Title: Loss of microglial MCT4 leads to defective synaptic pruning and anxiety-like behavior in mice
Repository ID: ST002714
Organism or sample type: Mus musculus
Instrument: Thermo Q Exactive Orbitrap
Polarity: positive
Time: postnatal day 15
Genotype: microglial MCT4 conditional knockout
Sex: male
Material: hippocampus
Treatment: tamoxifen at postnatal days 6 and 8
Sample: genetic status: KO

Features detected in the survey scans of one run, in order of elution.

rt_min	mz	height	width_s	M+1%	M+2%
4.34	82.519	4.7e4	4	-	-
4.34	307.083	4.0e4	4	-	-
4.34	124.041	3.8e4	6	-	-
4.34	91.529	3.7e4	4	-	-
4.34	156.984	3.7e4	4	-	-
4.34	227.128	3.1e4	3	-	-
4.35	112.956	4.4e4	4	-	-
4.35	119.957	3.9e4	18	-	-
4.35	132.066	3.9e4	3	-	-
4.35	261.917	5.4e4	21	-	-
4.35	142.027	3.8e4	2	-	-
4.36	111.537	6.0e4	12	-	-
4.36	241.216	3.1e4	2	-	-
4.36	154.984	1.9e5	8	-	-
4.36	206.938	4.7e4	5	-	-
4.36	326.920	4.6e4	7	-	-
4.36	257.968	3.7e4	5	-	-
4.37	77.999	5.7e5	7	-	-
4.37	133.975	1.2e5	5	-	-
4.38	77.001	5.3e4	18	-	-
4.38	391.284	4.8e4	32	-	-
4.38	123.117	3.5e4	6	-	-
4.39	112.520	6.7e4	3	-	-
4.39	104.107	5.9e4	4	-	-
4.39	318.887	2.8e4	4	-	-
4.40	111.081	3.9e4	4	-	-
4.40	121.027	3.3e4	4	-	-
4.40	125.961	3.2e4	2	-	-
4.40	122.019	2.8e4	2	-	-
4.40	173.117	2.5e4	3	-	-
4.40	127.112	2.9e4	2	-	-
4.41	78.500	3.5e4	4	-	-
4.42	155.071	3.3e4	6	-	-
4.42	112.510	3.0e4	3	-	-
4.42	234.933	3.0e4	5	-	-
4.42	190.979	2.9e4	2	-	-
4.42	102.037	1.4e5	6	-	-
4.42	183.982	5.5e4	12	-	-
4.42	109.515	4.4e4	3	-	-
4.42	195.138	3.8e4	8	-	-
4.42	183.138	2.6e4	4	-	-
4.43	112.520	6.4e4	1	-	-
4.43	124.041	5.6e4	3	-	-
4.43	143.107	3.9e4	5	-	-
4.43	215.016	3.8e4	4	-	-
4.43	129.959	3.7e4	3	-	-
4.43	120.015	3.4e4	2	-	-
4.43	109.065	3.0e4	4	-	-
4.43	128.046	3.0e4	5	-	-
4.45	160.965	3.3e4	2	-	-
4.45	184.485	4.7e4	4	-	-
4.45	89.002	4.0e4	3	-	-
4.45	83.039	3.9e4	2	-	-
4.45	191.935	3.2e4	21	-	-
4.45	231.971	3.0e4	6	-	-
4.45	224.988	3.0e4	1	-	-
4.46	111.023	9.0e4	7	-	-
4.47	104.107	5.5e4	2	-	-
4.47	97.534	5.0e4	15	-	-
4.47	187.960	4.2e4	4	-	-
4.47	355.876	4.0e4	2	-	-
4.47	118.032	3.6e4	22	-	-
4.47	303.058	3.4e4	3	-	-
4.47	314.850	3.3e4	5	-	-
4.47	130.978	3.0e4	3	-	-
4.47	110.027	2.8e4	6	-	-
4.47	227.128	2.6e4	5	-	-
4.47	110.016	1.7e5	8	-	-
4.47	182.977	9.0e4	21	-	-
4.47	180.472	5.5e4	3	-	-
4.47	131.969	4.1e4	9	-	-
4.47	184.990	4.0e4	5	-	-
4.47	228.232	3.0e4	4	-	-
4.47	142.967	2.9e4	9	-	-
4.47	97.040	2.9e4	2	-	-
4.47	78.500	2.8e4	3	-	-
4.48	100.112	3.2e4	9	-	-
4.48	174.999	3.1e4	4	-	-
4.48	299.913	3.2e4	3	-	-
4.48	127.112	3.1e4	13	-	-
4.48	188.979	2.6e4	3	-	-
4.49	68.993	2.7e5	24	-	-
4.49	100.029	3.3e4	4	-	-
4.49	87.055	3.3e4	6	-	-
4.49	98.071	3.0e4	7	-	-
4.49	133.975	1.3e5	16	-	-
4.49	154.985	1.1e5	7	-	-
4.49	156.995	4.8e4	2	-	-
4.49	137.096	4.3e4	10	-	-
4.49	260.924	3.7e4	5	-	-
4.49	151.983	3.5e4	3	-	-
4.49	173.117	3.4e4	6	-	-
4.49	72.045	2.9e4	4	-	-
4.50	173.030	3.7e4	2	-	-
4.50	157.123	3.7e4	3	-	-
4.50	112.510	2.8e4	2	-	-
4.50	211.169	2.4e4	4	-	-
4.52	257.968	2.9e4	4	-	-
4.52	112.520	4.7e4	10	-	-
4.52	130.978	3.6e4	6	-	-
4.53	123.117	4.1e4	28	-	-
4.53	87.092	3.9e4	8	-	-
4.53	139.112	3.6e4	32	-	-
4.53	138.055	3.3e4	4	-	-
4.53	128.971	3.0e4	6	-	-
4.53	131.011	2.9e4	3	-	-
4.54	110.016	1.2e5	11	-	-
4.54	298.877	1.0e5	9	-	-
4.54	182.996	3.8e4	4	-	-
4.54	136.076	3.4e4	9	-	-
4.54	181.084	3.3e4	4	-	-
4.54	224.989	3.1e4	3	-	-
4.54	129.066	3.0e4	5	-	-
4.54	142.991	3.0e4	2	-	-
4.54	111.055	2.8e4	5	-	-
4.55	129.091	3.7e4	29	-	-
4.55	136.048	3.4e4	6	-	-
4.55	227.201	3.3e4	20	-	-
4.55	85.029	3.2e4	18	-	-
4.55	145.990	2.9e4	6	-	-
4.55	96.526	2.9e4	4	-	-
4.55	125.982	2.8e4	4	-	-
4.55	125.038	2.7e4	2	-	-
4.55	127.983	2.4e4	3	-	-
4.55	103.037	4.7e4	5	-	-
4.55	112.510	4.6e4	17	-	-
4.55	131.979	4.5e4	8	-	-
4.55	121.027	4.5e4	14	-	-
4.55	201.973	4.3e4	26	-	-
4.55	170.958	3.7e4	8	-	-
4.55	201.991	3.7e4	2	-	-
4.55	129.959	3.6e4	4	-	-
4.55	188.979	3.5e4	2	-	-
4.55	187.960	3.2e4	5	-	-
4.55	417.847	3.1e4	3	-	-
4.55	120.966	2.8e4	3	-	-
4.55	185.154	2.5e4	4	-	-
4.55	199.076	2.5e4	3	-	-
4.56	168.963	4.5e4	3	-	-
4.56	241.216	3.2e4	7	-	-
4.56	109.065	3.2e4	16	-	-
4.56	161.974	3.0e4	7	-	-
4.56	222.504	3.9e4	8	-	-
4.56	151.076	3.5e4	20	-	-
4.57	89.008	3.7e4	11	-	-
4.57	100.029	3.6e4	4	-	-
4.57	231.971	3.4e4	3	-	-
4.57	97.029	4.6e4	22	-	-
4.57	186.118	2.7e4	4	-	-
4.57	158.977	2.4e4	3	-	-
4.58	79.517	3.2e4	4	-	-
4.58	101.012	2.6e4	3	-	-
4.59	113.960	1.4e5	6	-	-
4.59	153.956	3.5e4	17	-	-
4.59	225.131	3.4e4	6	-	-
4.59	112.956	3.1e4	9	-	-
4.59	141.051	2.9e4	7	-	-
4.59	291.907	2.3e4	3	-	-
4.59	195.101	3.1e4	12	-	-
4.59	128.046	3.0e4	6	-	-
4.60	151.983	4.0e4	4	-	-
4.60	180.472	3.7e4	6	-	-
4.60	72.045	3.3e4	4	-	-
4.60	135.992	3.2e4	4	-	-
4.60	169.998	3.2e4	3	-	-
4.60	282.905	3.3e4	3	-	-
4.61	104.107	5.0e4	2	-	-
4.61	149.024	4.9e4	28	-	-
4.61	126.028	4.0e4	13	-	-
4.61	232.928	3.4e4	5	-	-
4.61	157.123	3.2e4	10	-	-
4.61	125.972	3.2e4	11	-	-
4.61	142.967	3.0e4	3	-	-
4.61	355.876	2.8e4	2	-	-
4.61	174.977	2.7e4	6	-	-
4.62	141.964	4.9e4	4	-	-
4.62	122.019	3.5e4	17	-	-
4.63	131.980	4.6e4	9	-	-
4.63	116.966	4.4e4	26	-	-
4.63	137.000	3.4e4	7	-	-
4.63	128.971	3.3e4	4	-	-
4.63	184.486	3.2e4	7	-	-
4.63	188.458	3.1e4	5	-	-
4.63	151.112	2.9e4	4	-	-
4.63	91.529	2.6e4	6	-	-
4.63	140.991	2.4e4	2	-	-
4.63	247.965	2.4e4	6	-	-
4.63	90.009	1.7e5	3	-	-
4.63	98.060	2.8e4	6	-	-
4.64	197.154	3.0e4	6	-	-
4.64	159.102	2.4e4	2	-	-
4.64	90.531	2.4e4	2	-	-
4.65	350.058	2.3e4	3	-	-
4.65	77.001	3.1e4	3	-	-
4.65	199.076	2.9e4	2	-	-
4.67	69.070	3.4e4	10	-	-
4.68	86.006	3.5e4	18	-	-
4.68	136.953	1.3e5	24	-	-
4.68	94.521	3.7e4	34	-	-
4.68	235.960	3.5e4	8	-	-
